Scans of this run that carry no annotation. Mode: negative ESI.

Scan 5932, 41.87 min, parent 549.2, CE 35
349.3 / 142, 369.3 / 62, 387.3 / 556, 392.6 / 56, 429.4 / 200, 431.2 / 77, 435.0 / 43, 459.2 / 399, 471.3 / 68, 479.5 / 45, 489.4 / 115, 503.3 / 999, 518.5 / 44, 531.4 / 184

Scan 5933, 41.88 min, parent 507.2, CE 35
327.2 / 218, 345.2 / 190, 346.4 / 999, 347.3 / 243, 388.3 / 253, 415.4 / 182, 418.2 / 210, 434.5 / 162, 447.5 / 180, 463.9 / 311, 479.3 / 162, 489.4 / 277, 490.4 / 309, 491.4 / 320

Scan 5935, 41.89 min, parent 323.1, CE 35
100.9 / 231, 112.9 / 267, 131.0 / 66, 143.0 / 217, 161.0 / 999, 179.0 / 202, 203.1 / 137, 221.1 / 178, 233.0 / 822, 235.1 / 98, 275.1 / 64, 277.1 / 155, 293.2 / 85, 305.1 / 295

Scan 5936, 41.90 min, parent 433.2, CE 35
387.2 / 999, 388.2 / 590

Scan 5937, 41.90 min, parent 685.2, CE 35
199.1 / 180, 221.0 / 56, 343.2 / 72, 361.2 / 240, 362.2 / 102, 463.2 / 110, 503.2 / 999, 504.2 / 341, 505.2 / 71, 523.2 / 286, 524.2 / 136, 654.3 / 364, 667.3 / 203, 668.3 / 90

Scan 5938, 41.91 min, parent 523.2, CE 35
199.0 / 226, 200.3 / 198, 201.2 / 999, 225.2 / 144, 343.3 / 148, 344.2 / 266, 345.1 / 332, 362.2 / 299, 363.3 / 911, 434.2 / 166, 435.3 / 220, 465.3 / 279, 506.3 / 163, 507.3 / 275

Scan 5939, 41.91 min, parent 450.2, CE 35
269.2 / 426, 270.1 / 77, 287.3 / 999, 288.2 / 332, 309.3 / 58, 359.4 / 85, 360.2 / 103, 389.1 / 62, 405.4 / 88, 406.2 / 329, 414.3 / 129, 419.3 / 101, 431.4 / 185, 433.3 / 117

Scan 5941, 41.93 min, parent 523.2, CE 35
155.2 / 67, 199.1 / 816, 223.1 / 99, 241.2 / 44, 263.1 / 102, 297.1 / 50, 301.1 / 127, 343.2 / 925, 361.3 / 999, 403.3 / 266, 433.2 / 370, 445.1 / 84, 463.2 / 377, 505.2 / 460

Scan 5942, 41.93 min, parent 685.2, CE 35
199.0 / 191, 221.0 / 56, 343.1 / 121, 361.2 / 251, 463.3 / 73, 503.3 / 999, 505.2 / 91, 523.2 / 349, 625.3 / 49, 667.4 / 134

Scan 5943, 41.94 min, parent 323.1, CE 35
101.0 / 198, 112.9 / 380, 124.9 / 78, 143.0 / 306, 161.0 / 999, 179.0 / 151, 203.0 / 135, 221.0 / 125, 233.1 / 916, 235.2 / 98, 275.1 / 66, 277.1 / 182, 293.1 / 61, 305.1 / 366

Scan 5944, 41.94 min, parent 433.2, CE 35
387.3 / 999, 388.2 / 475

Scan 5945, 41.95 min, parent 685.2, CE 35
199.1 / 382, 323.0 / 68, 343.2 / 108, 361.2 / 180, 463.2 / 82, 503.2 / 999, 504.2 / 342, 505.3 / 90, 523.3 / 267, 524.3 / 136, 595.3 / 70, 654.4 / 201, 667.3 / 164, 668.4 / 88

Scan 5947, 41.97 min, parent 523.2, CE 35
155.1 / 93, 199.0 / 773, 223.1 / 65, 241.1 / 52, 263.0 / 147, 271.1 / 66, 297.1 / 47, 301.1 / 115, 343.2 / 863, 361.2 / 999, 403.3 / 239, 433.3 / 308, 463.1 / 346, 505.2 / 470

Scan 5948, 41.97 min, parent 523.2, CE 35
199.1 / 762, 200.1 / 222, 263.0 / 185, 343.1 / 818, 344.1 / 441, 361.2 / 999, 362.1 / 544, 404.3 / 173, 433.2 / 305, 434.3 / 255, 463.1 / 227, 464.2 / 250, 505.2 / 530, 506.2 / 373

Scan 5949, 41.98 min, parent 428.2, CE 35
280.2 / 382, 324.1 / 999

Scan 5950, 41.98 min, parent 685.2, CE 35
199.1 / 310, 221.1 / 57, 301.1 / 44, 343.2 / 142, 361.1 / 181, 445.3 / 47, 463.2 / 117, 503.3 / 999, 505.3 / 104, 522.6 / 40, 523.2 / 390, 595.2 / 46, 625.3 / 84, 667.4 / 235

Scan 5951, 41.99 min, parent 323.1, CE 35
101.0 / 206, 113.0 / 351, 131.0 / 65, 142.9 / 259, 161.0 / 999, 179.0 / 200, 203.1 / 142, 221.1 / 114, 233.0 / 665, 235.2 / 78, 263.1 / 53, 277.1 / 187, 293.1 / 55, 305.1 / 428

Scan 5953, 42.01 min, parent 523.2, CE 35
155.2 / 53, 179.0 / 58, 199.0 / 717, 223.1 / 82, 241.1 / 84, 263.0 / 129, 301.1 / 152, 343.1 / 744, 361.2 / 999, 403.2 / 225, 433.2 / 207, 463.3 / 431, 505.2 / 483

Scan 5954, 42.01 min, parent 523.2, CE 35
199.1 / 698, 200.2 / 337, 343.1 / 629, 344.2 / 606, 361.2 / 999, 362.3 / 609, 403.2 / 133, 404.3 / 161, 433.2 / 144, 434.3 / 158, 463.1 / 188, 464.3 / 321, 505.2 / 329, 506.2 / 500

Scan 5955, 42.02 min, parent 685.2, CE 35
199.1 / 319, 221.1 / 110, 301.1 / 47, 323.2 / 64, 343.2 / 259, 361.2 / 258, 403.3 / 109, 445.2 / 51, 463.2 / 122, 503.3 / 999, 505.3 / 163, 523.2 / 612, 595.3 / 100, 667.2 / 368

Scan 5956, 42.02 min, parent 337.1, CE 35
163.0 / 57, 191.0 / 999

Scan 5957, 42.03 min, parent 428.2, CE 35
280.2 / 396, 324.1 / 999

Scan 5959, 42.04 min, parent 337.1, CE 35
163.1 / 49, 191.0 / 999

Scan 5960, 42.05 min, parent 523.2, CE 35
199.1 / 919, 200.1 / 288, 263.2 / 149, 301.0 / 173, 343.2 / 491, 344.1 / 502, 361.1 / 999, 362.2 / 736, 403.2 / 175, 433.2 / 193, 463.2 / 278, 464.2 / 245, 505.2 / 306, 506.3 / 341

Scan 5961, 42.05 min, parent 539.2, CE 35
491.4 / 42, 493.3 / 999, 503.4 / 51, 521.3 / 58

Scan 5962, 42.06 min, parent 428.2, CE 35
280.2 / 405, 324.1 / 999

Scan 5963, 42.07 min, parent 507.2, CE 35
161.0 / 71, 255.1 / 65, 272.9 / 101, 281.3 / 63, 327.1 / 422, 343.3 / 67, 345.2 / 999, 387.0 / 69, 405.1 / 61, 417.2 / 128, 446.9 / 316, 461.3 / 143, 488.5 / 105, 489.2 / 192

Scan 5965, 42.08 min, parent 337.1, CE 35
163.0 / 58, 191.0 / 999

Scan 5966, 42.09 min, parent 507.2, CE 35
183.1 / 83, 255.2 / 125, 301.4 / 104, 315.3 / 92, 327.3 / 312, 344.3 / 116, 345.3 / 999, 387.4 / 111, 415.4 / 71, 417.3 / 110, 461.4 / 127, 463.1 / 228, 488.6 / 67, 489.3 / 286

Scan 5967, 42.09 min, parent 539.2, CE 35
199.2 / 99, 359.3 / 42, 493.4 / 999, 494.5 / 53, 503.3 / 155, 521.2 / 113

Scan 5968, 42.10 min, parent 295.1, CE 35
173.1 / 999

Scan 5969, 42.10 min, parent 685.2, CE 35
201.1 / 535, 225.2 / 131, 303.2 / 414, 363.2 / 653, 435.2 / 122, 464.8 / 119, 465.4 / 134, 504.4 / 132, 507.2 / 789, 523.2 / 97, 525.1 / 999, 627.3 / 105, 668.5 / 103, 669.4 / 574

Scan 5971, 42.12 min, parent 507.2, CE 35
161.1 / 88, 183.0 / 77, 255.2 / 165, 309.4 / 108, 327.4 / 462, 343.2 / 85, 345.3 / 999, 417.2 / 192, 445.3 / 118, 447.3 / 110, 471.2 / 145, 477.1 / 98, 487.7 / 121, 489.3 / 825

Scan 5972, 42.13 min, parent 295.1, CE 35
173.1 / 999

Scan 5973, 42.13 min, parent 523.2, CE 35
199.1 / 235, 200.0 / 232, 201.1 / 999, 344.7 / 427, 345.3 / 920, 361.2 / 257, 362.3 / 484, 363.3 / 923, 405.2 / 147, 434.3 / 156, 435.3 / 355, 465.3 / 497, 506.2 / 153, 507.2 / 275

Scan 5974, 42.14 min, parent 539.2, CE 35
199.1 / 45, 493.4 / 999, 503.3 / 131, 521.3 / 77

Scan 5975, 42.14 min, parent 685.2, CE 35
201.1 / 423, 303.1 / 176, 343.6 / 98, 362.5 / 131, 363.3 / 636, 465.3 / 265, 503.3 / 106, 507.3 / 999, 524.3 / 130, 525.2 / 966, 567.4 / 173, 597.4 / 97, 668.4 / 115, 669.3 / 423

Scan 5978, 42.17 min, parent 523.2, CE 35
199.0 / 163, 200.1 / 176, 201.1 / 928, 243.2 / 120, 344.4 / 164, 345.2 / 999, 361.2 / 206, 362.2 / 477, 363.2 / 730, 435.3 / 271, 464.2 / 148, 465.2 / 433, 506.2 / 121, 507.2 / 135

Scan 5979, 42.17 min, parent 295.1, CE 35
173.0 / 999

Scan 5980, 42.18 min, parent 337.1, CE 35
163.0 / 58, 191.0 / 999, 192.0 / 197

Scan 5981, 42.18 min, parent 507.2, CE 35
160.9 / 90, 303.2 / 331, 329.3 / 104, 335.0 / 98, 341.1 / 124, 346.4 / 125, 347.3 / 570, 389.5 / 82, 449.2 / 78, 463.0 / 238, 465.4 / 245, 473.3 / 79, 490.6 / 241, 491.4 / 999

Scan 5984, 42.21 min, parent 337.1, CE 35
163.0 / 59, 191.0 / 999, 192.0 / 190

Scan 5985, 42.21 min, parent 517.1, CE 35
200.0 / 456, 234.0 / 504, 253.1 / 374, 293.0 / 855, 311.2 / 739, 426.9 / 414, 427.6 / 371, 472.4 / 999, 486.5 / 554, 487.2 / 775, 494.9 / 527, 497.3 / 438, 499.3 / 898, 505.3 / 667

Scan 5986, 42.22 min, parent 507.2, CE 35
160.9 / 49, 185.1 / 49, 303.2 / 443, 329.1 / 123, 341.1 / 89, 346.5 / 67, 347.3 / 713, 393.3 / 45, 449.2 / 42, 463.2 / 139, 465.3 / 217, 490.6 / 203, 491.4 / 999

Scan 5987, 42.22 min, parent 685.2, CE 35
201.1 / 122, 303.3 / 95, 363.1 / 426, 435.3 / 48, 465.1 / 186, 503.2 / 52, 507.3 / 999, 525.3 / 901, 609.4 / 52, 627.4 / 114, 669.4 / 241

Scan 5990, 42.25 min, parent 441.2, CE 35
139.1 / 81, 161.0 / 92, 205.2 / 47, 235.2 / 60, 330.2 / 999, 331.2 / 430, 395.1 / 93, 397.3 / 330, 423.3 / 63

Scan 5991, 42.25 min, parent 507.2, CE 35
161.1 / 66, 303.3 / 234, 329.2 / 176, 341.2 / 74, 346.4 / 45, 347.3 / 503, 449.0 / 59, 463.2 / 69, 465.3 / 226, 491.2 / 999

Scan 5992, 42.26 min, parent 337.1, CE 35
163.0 / 52, 191.1 / 999, 192.0 / 184

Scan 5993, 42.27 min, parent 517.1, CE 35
199.8 / 293, 336.3 / 244, 353.0 / 868, 354.2 / 326, 355.7 / 732, 356.8 / 326, 368.1 / 716, 370.2 / 229, 383.3 / 322, 397.3 / 262, 401.0 / 400, 445.7 / 365, 472.7 / 260, 499.4 / 999

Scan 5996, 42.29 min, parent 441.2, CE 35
139.0 / 58, 161.0 / 82, 235.1 / 80, 330.2 / 999, 331.3 / 462, 395.2 / 41, 397.2 / 336, 423.2 / 86

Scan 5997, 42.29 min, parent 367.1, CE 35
191.0 / 999, 193.1 / 54

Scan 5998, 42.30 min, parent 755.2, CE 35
255.1 / 119, 284.2 / 488, 285.2 / 773, 339.1 / 150, 351.2 / 99, 365.3 / 83, 369.2 / 85, 393.3 / 174, 411.1 / 155, 429.1 / 217, 575.3 / 936, 591.3 / 223, 593.2 / 999, 609.3 / 903

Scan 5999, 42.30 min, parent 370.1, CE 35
323.2 / 133, 324.2 / 999

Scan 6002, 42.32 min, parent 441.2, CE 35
139.0 / 67, 161.0 / 53, 235.0 / 47, 330.2 / 999, 331.2 / 432, 379.2 / 52, 397.2 / 351, 423.3 / 78

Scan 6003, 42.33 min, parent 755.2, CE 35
255.1 / 178, 284.0 / 549, 285.1 / 904, 339.3 / 148, 351.2 / 121, 367.1 / 83, 381.2 / 79, 393.3 / 163, 411.2 / 152, 429.2 / 228, 575.3 / 936, 591.4 / 240, 593.2 / 941, 609.3 / 999

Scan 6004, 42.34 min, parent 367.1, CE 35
191.0 / 999, 193.0 / 59

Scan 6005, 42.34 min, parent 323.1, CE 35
101.0 / 214, 113.0 / 264, 143.0 / 235, 161.0 / 999, 178.9 / 184, 203.1 / 153, 215.1 / 67, 221.1 / 201, 233.1 / 779, 235.1 / 93, 275.0 / 86, 277.2 / 176, 293.1 / 91, 305.2 / 320

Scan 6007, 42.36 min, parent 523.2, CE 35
199.1 / 208, 271.0 / 40, 301.1 / 144, 361.2 / 999, 433.2 / 49, 463.2 / 98

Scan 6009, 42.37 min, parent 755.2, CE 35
255.1 / 169, 284.1 / 500, 285.1 / 835, 339.2 / 128, 351.2 / 131, 353.1 / 67, 371.2 / 87, 393.2 / 139, 411.1 / 142, 429.2 / 174, 575.2 / 883, 591.3 / 221, 593.2 / 999, 609.2 / 979

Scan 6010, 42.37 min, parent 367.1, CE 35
191.0 / 999, 193.1 / 44

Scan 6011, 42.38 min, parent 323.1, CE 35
101.0 / 228, 113.0 / 308, 125.0 / 66, 143.0 / 298, 161.0 / 999, 179.0 / 146, 203.0 / 121, 221.1 / 164, 233.1 / 811, 235.1 / 69, 275.0 / 72, 277.1 / 208, 293.1 / 98, 305.1 / 353

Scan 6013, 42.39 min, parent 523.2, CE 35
199.0 / 231, 301.2 / 203, 361.1 / 999, 433.2 / 60, 463.2 / 110

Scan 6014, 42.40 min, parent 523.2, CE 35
199.1 / 230, 200.1 / 58, 271.1 / 52, 301.2 / 163, 302.2 / 74, 361.2 / 999, 362.2 / 402, 463.2 / 60

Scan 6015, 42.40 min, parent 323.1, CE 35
101.0 / 178, 113.0 / 277, 130.9 / 61, 143.0 / 200, 160.9 / 999, 179.1 / 171, 203.0 / 130, 221.0 / 177, 233.0 / 766, 235.1 / 97, 263.1 / 60, 275.0 / 73, 277.1 / 238, 305.1 / 405

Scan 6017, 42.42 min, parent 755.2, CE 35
255.0 / 144, 284.0 / 445, 285.1 / 999, 286.1 / 208, 351.1 / 113, 393.1 / 138, 429.1 / 187, 575.3 / 636, 576.2 / 560, 591.3 / 155, 593.1 / 758, 594.2 / 529, 609.3 / 862, 610.4 / 569

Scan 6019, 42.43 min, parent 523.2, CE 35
199.1 / 201, 271.1 / 44, 301.1 / 195, 361.1 / 999, 433.1 / 57, 463.2 / 91

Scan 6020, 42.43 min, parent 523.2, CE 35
199.2 / 222, 200.2 / 53, 271.1 / 50, 301.1 / 159, 302.3 / 66, 361.2 / 999, 362.2 / 329, 433.2 / 55, 463.3 / 66

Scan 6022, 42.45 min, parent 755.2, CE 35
255.0 / 152, 284.0 / 549, 285.1 / 999, 286.1 / 368, 339.2 / 169, 393.2 / 133, 575.3 / 566, 576.3 / 768, 591.1 / 198, 592.2 / 183, 593.3 / 589, 594.3 / 844, 609.3 / 584, 610.4 / 810

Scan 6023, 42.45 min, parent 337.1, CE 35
163.0 / 47, 191.0 / 999

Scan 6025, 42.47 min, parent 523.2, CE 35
199.0 / 284, 200.1 / 136, 301.1 / 233, 302.2 / 110, 361.1 / 999, 362.2 / 745, 433.2 / 44, 434.2 / 67, 463.2 / 89, 464.3 / 97

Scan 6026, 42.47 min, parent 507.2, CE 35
200.9 / 258, 285.2 / 111, 326.2 / 245, 327.3 / 863, 344.2 / 147, 345.3 / 999, 363.2 / 222, 405.3 / 235, 411.1 / 168, 416.8 / 304, 447.1 / 621, 463.3 / 323, 464.5 / 112, 489.3 / 964

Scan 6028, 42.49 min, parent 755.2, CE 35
284.1 / 503, 285.1 / 775, 286.1 / 484, 339.3 / 143, 394.2 / 184, 429.3 / 184, 430.2 / 145, 575.3 / 495, 576.2 / 759, 591.3 / 163, 593.3 / 400, 594.3 / 999, 609.3 / 546, 610.2 / 872

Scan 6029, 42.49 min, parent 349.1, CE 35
187.0 / 999, 229.2 / 79, 259.0 / 232, 289.1 / 485, 303.1 / 53, 331.1 / 53

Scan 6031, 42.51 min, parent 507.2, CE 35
199.3 / 142, 273.1 / 83, 327.2 / 999, 344.6 / 185, 345.3 / 767, 363.2 / 215, 411.3 / 83, 416.6 / 156, 417.2 / 104, 447.3 / 109, 463.1 / 98, 471.2 / 133, 489.4 / 732, 507.4 / 155

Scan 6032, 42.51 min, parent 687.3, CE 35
201.1 / 300, 202.1 / 65, 273.0 / 65, 303.2 / 247, 363.2 / 999, 364.1 / 263, 405.4 / 48, 447.2 / 49, 465.1 / 156, 466.2 / 57, 525.2 / 416, 526.3 / 129, 669.2 / 71, 670.5 / 44

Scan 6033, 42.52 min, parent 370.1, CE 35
323.2 / 270, 324.1 / 999

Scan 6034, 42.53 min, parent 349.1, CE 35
187.1 / 999, 229.0 / 64, 259.0 / 225, 289.1 / 490, 331.3 / 81

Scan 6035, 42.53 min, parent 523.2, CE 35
199.1 / 166, 201.1 / 475, 301.1 / 73, 302.2 / 76, 303.2 / 78, 345.2 / 350, 361.1 / 277, 362.2 / 580, 363.2 / 999, 405.3 / 189, 435.2 / 742, 465.2 / 248, 506.6 / 112, 507.3 / 368

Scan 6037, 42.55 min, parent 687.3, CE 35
201.1 / 287, 273.0 / 74, 303.2 / 266, 363.1 / 999, 405.3 / 49, 447.2 / 50, 465.1 / 152, 525.2 / 423, 669.3 / 80

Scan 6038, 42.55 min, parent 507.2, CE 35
201.2 / 213, 269.0 / 84, 309.3 / 90, 327.3 / 826, 345.2 / 999, 363.2 / 166, 416.1 / 102, 417.1 / 200, 446.2 / 80, 447.2 / 129, 463.4 / 79, 471.2 / 91, 477.1 / 93, 489.2 / 686

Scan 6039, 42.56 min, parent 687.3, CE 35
201.0 / 321, 202.1 / 84, 273.0 / 64, 303.2 / 239, 304.3 / 89, 363.1 / 999, 364.2 / 490, 447.2 / 62, 448.2 / 44, 465.1 / 163, 466.2 / 121, 525.2 / 345, 526.2 / 230, 670.3 / 82

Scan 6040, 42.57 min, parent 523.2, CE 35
199.1 / 149, 200.1 / 99, 201.2 / 320, 301.1 / 71, 302.2 / 134, 345.3 / 193, 361.2 / 284, 362.2 / 674, 363.2 / 999, 405.2 / 186, 435.3 / 587, 464.2 / 154, 465.2 / 146, 507.1 / 543

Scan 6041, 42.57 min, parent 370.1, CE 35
323.3 / 363, 324.2 / 999

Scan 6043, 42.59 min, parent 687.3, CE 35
201.1 / 325, 243.2 / 41, 273.0 / 64, 303.1 / 250, 363.2 / 999, 447.2 / 60, 465.1 / 128, 524.6 / 40, 525.3 / 354, 669.3 / 80

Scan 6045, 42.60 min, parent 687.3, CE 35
201.1 / 305, 202.1 / 42, 273.0 / 67, 303.2 / 282, 304.2 / 41, 363.2 / 999, 364.1 / 206, 405.3 / 43, 447.1 / 66, 465.1 / 160, 525.2 / 350, 526.3 / 71, 669.4 / 64

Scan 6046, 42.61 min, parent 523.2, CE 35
199.1 / 128, 200.1 / 98, 201.1 / 325, 303.1 / 97, 345.2 / 266, 361.2 / 228, 362.2 / 610, 363.1 / 999, 405.3 / 292, 434.2 / 106, 435.3 / 814, 464.2 / 155, 465.2 / 207, 507.3 / 641

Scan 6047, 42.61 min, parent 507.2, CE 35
160.7 / 44, 303.3 / 48, 327.3 / 89, 328.3 / 56, 329.2 / 66, 345.7 / 48, 347.2 / 999, 419.2 / 53, 449.4 / 61, 463.3 / 104, 465.4 / 54, 491.3 / 382

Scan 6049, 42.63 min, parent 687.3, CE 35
201.1 / 292, 243.2 / 52, 273.1 / 67, 303.2 / 242, 363.1 / 999, 405.3 / 54, 447.2 / 65, 465.2 / 168, 524.6 / 59, 525.2 / 300, 669.4 / 85

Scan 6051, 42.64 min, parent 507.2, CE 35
161.0 / 46, 303.4 / 60, 328.4 / 121, 329.1 / 109, 346.7 / 53, 347.3 / 999, 433.9 / 55, 447.6 / 57, 449.4 / 106, 465.5 / 77, 485.6 / 42, 491.2 / 679

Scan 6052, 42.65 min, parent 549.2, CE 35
221.3 / 184, 293.2 / 101, 349.3 / 113, 369.3 / 126, 387.5 / 234, 429.2 / 114, 453.3 / 107, 459.2 / 717, 487.1 / 249, 489.3 / 131, 503.2 / 999, 505.4 / 433, 530.5 / 99, 531.3 / 405

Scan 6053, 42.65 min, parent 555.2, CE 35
276.9 / 186, 321.2 / 291, 332.1 / 228, 333.4 / 160, 375.2 / 368, 393.4 / 999, 464.2 / 195, 465.4 / 191, 509.1 / 243, 510.6 / 263, 511.3 / 384, 535.2 / 144, 536.5 / 168, 537.4 / 390

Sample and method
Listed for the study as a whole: food metagenome, blank sample
Instrument: LTQ-FT (Thermo Fisher Scientific)
Run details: food: Honey; organism: food metagenome
Study: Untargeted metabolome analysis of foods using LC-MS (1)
